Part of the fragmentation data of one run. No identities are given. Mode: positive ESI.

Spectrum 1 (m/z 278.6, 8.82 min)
ion 148.9: 78
ion 165.4: 5
ion 166.6: 88
ion 189.6: 4
ion 194.0: 5
ion 204.5: 11
ion 228.6: 4
ion 236.9: 6
ion 250.7: 7
ion 259.7: 13
ion 260.6: 11
ion 279.0: 100

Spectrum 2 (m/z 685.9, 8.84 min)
ion 354.8: 9
ion 355.8: 8
ion 356.8: 4
ion 358.4: 17
ion 359.4: 19
ion 360.4: 8
ion 428.8: 70
ion 429.8: 100
ion 430.8: 35
ion 445.8: 5
ion 667.5: 5

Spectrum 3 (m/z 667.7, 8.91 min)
ion 439.1: 45
ion 466.5: 100
ion 553.3: 21
ion 555.7: 79
ion 592.5: 26
ion 640.6: 92

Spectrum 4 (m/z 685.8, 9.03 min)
ion 298.6: 4
ion 354.9: 8
ion 355.7: 13
ion 357.8: 6
ion 358.6: 20
ion 359.5: 24
ion 360.5: 6
ion 428.9: 59
ion 429.8: 100
ion 430.7: 12

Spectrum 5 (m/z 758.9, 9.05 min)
ion 266.8: 5
ion 282.5: 8
ion 284.4: 5
ion 297.8: 12
ion 298.5: 100
ion 299.5: 14
ion 354.7: 7
ion 358.4: 21
ion 359.4: 8
ion 428.8: 45
ion 429.8: 9
ion 502.7: 83
ion 503.8: 12
ion 740.5: 5

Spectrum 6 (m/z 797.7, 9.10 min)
ion 332.6: 37
ion 521.3: 16
ion 523.6: 29
ion 637.9: 42
ion 649.4: 36
ion 706.9: 36
ion 739.9: 100
ion 746.7: 47
ion 783.7: 57
ion 788.7: 6
ion 797.9: 16

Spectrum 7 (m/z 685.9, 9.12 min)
ion 354.8: 6
ion 355.7: 9
ion 357.0: 6
ion 358.5: 32
ion 359.5: 13
ion 360.5: 10
ion 428.8: 65
ion 429.8: 100
ion 430.8: 43
ion 446.8: 5
ion 685.8: 4

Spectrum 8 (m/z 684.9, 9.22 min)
ion 354.8: 12
ion 358.4: 24
ion 359.5: 7
ion 428.8: 100
ion 429.8: 22
ion 683.1: 6

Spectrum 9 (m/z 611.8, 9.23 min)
ion 238.5: 4
ion 239.3: 6
ion 284.3: 6
ion 285.6: 5
ion 298.7: 7
ion 299.7: 5
ion 354.9: 75
ion 355.8: 100
ion 356.8: 15
ion 370.7: 5
ion 371.8: 16
ion 373.0: 8
ion 373.7: 13
ion 386.5: 8
ion 387.2: 14
ion 577.7: 18
ion 578.7: 6
ion 593.8: 13
ion 609.1: 5

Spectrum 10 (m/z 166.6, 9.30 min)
ion 83.4: 3
ion 87.7: 2
ion 106.9: 8
ion 108.8: 4
ion 119.7: 3
ion 121.0: 7
ion 124.7: 3
ion 137.7: 5
ion 138.8: 8
ion 148.2: 2
ion 148.8: 45
ion 149.6: 5
ion 165.1: 3
ion 166.9: 100

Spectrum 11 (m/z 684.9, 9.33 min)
ion 354.8: 12
ion 355.8: 6
ion 358.5: 26
ion 359.4: 15
ion 372.4: 4
ion 428.8: 100
ion 429.8: 42
ion 460.4: 5

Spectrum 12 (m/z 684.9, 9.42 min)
ion 354.8: 10
ion 358.4: 20
ion 359.5: 9
ion 428.7: 100
ion 429.8: 27

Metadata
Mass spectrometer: LCQ Advantage
This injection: treatment: taurolithocholic acid (TLCA); run type: medium control
Data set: Biofilm inhibitor taurolithocholic acid alters colony morphology, specialized metabolism, and virulence of Pseudomonas aeruginosa
